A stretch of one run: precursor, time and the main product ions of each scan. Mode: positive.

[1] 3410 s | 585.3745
mz: [202.2451, 385.0570, 184.1330, 308.0700, 271.8971, 467.4391, 405.8251, 485.1830, 302.2551, 485.4960, 284.2300, 525.3951, 576.1480, 411.2851]
abundance: [999, 894, 808, 785, 752, 703, 679, 650, 612, 600, 504, 504, 497, 496]

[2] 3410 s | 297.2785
mz: [227.0491, 225.0040, 73.0270, 91.0380, 56.9730, 228.9930, 226.1030, 54.9230, 283.0031, 93.0461, 83.1120, 85.0050, 69.0980, 111.0381]
abundance: [999, 301, 248, 181, 181, 169, 145, 145, 122, 112, 85, 85, 84, 81]

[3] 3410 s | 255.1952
mz: [57.0261, 69.0371, 83.0691, 71.0381, 97.1001, 54.9150, 95.1111, 173.0620, 99.0240, 113.9690, 199.1660, 85.0440, 121.0821, 139.0760]
abundance: [999, 598, 476, 444, 406, 334, 319, 307, 293, 258, 202, 202, 188, 185]

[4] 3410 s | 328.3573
mz: [239.0750, 221.1671, 224.9490, 57.0411, 91.0381, 72.9210, 232.9770, 84.9910, 227.0150, 98.8900, 153.8481]
abundance: [999, 850, 347, 133, 111, 85, 68, 45, 44, 41, 40]

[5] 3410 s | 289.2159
mz: [99.0130, 163.9760, 228.8980, 271.1620, 162.9910, 95.1090, 243.1710, 109.0820, 159.0131, 270.8300, 80.9730, 121.0290, 55.0051, 124.8881]
abundance: [999, 361, 280, 253, 236, 209, 196, 188, 188, 185, 185, 169, 166, 165]

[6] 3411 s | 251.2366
mz: [58.8921, 149.0010, 98.9180, 233.0000, 94.9990, 120.1430, 56.9190, 153.0480, 228.1320, 163.0750]
abundance: [999, 320, 230, 131, 130, 108, 108, 105, 50, 46]

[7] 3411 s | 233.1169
mz: [144.9340, 163.0670, 84.9730, 218.9700, 215.1870, 56.9610, 176.7831, 58.9331, 205.0740, 217.1390, 69.0621, 194.7990, 179.0110, 54.9840]
abundance: [999, 942, 643, 613, 600, 483, 420, 419, 381, 378, 354, 333, 311, 262]

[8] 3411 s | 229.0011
mz: [101.0750, 100.0110, 184.1760, 88.9711, 212.1291, 202.1410, 148.1070, 169.9250, 156.0010, 177.0561, 195.1821, 113.1030, 69.9990, 135.0010]
abundance: [999, 983, 566, 377, 373, 354, 335, 291, 280, 277, 269, 257, 250, 245]

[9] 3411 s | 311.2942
mz: [239.0520, 221.1261, 225.0031, 73.0001, 91.0680, 56.9411, 226.9360]
abundance: [999, 785, 395, 180, 125, 65, 51]

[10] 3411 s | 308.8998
mz: [59.0100, 122.9660, 117.0860, 56.9350, 291.1750, 206.8340]
abundance: [999, 102, 88, 78, 50, 45]

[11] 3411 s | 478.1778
mz: [371.0970, 227.0890, 301.0740, 241.0771, 297.0840, 239.0560, 223.0430, 224.9420, 221.0961, 167.0520, 149.0120, 295.0400, 298.9630, 222.0980]
abundance: [999, 847, 786, 752, 751, 706, 695, 643, 510, 460, 440, 398, 365, 291]

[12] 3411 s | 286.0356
mz: [219.0760, 162.9910, 144.8830, 160.8540, 244.9290, 262.9540, 57.0031, 216.8820, 225.9691, 269.9160, 171.0470, 84.9440, 217.2280, 71.0371]
abundance: [999, 647, 530, 379, 360, 236, 212, 186, 178, 170, 170, 170, 129, 95]

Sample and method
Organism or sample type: Homo sapiens
Instrument: Orbitrap Eclipse
Preparation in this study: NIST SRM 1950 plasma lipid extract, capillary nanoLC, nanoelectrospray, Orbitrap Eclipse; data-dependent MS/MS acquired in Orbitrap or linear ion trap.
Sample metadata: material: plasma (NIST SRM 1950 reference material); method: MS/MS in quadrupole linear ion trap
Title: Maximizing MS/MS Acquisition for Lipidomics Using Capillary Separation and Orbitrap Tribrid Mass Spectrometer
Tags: lipidomics, nanoLC, tribrid instrument
Repository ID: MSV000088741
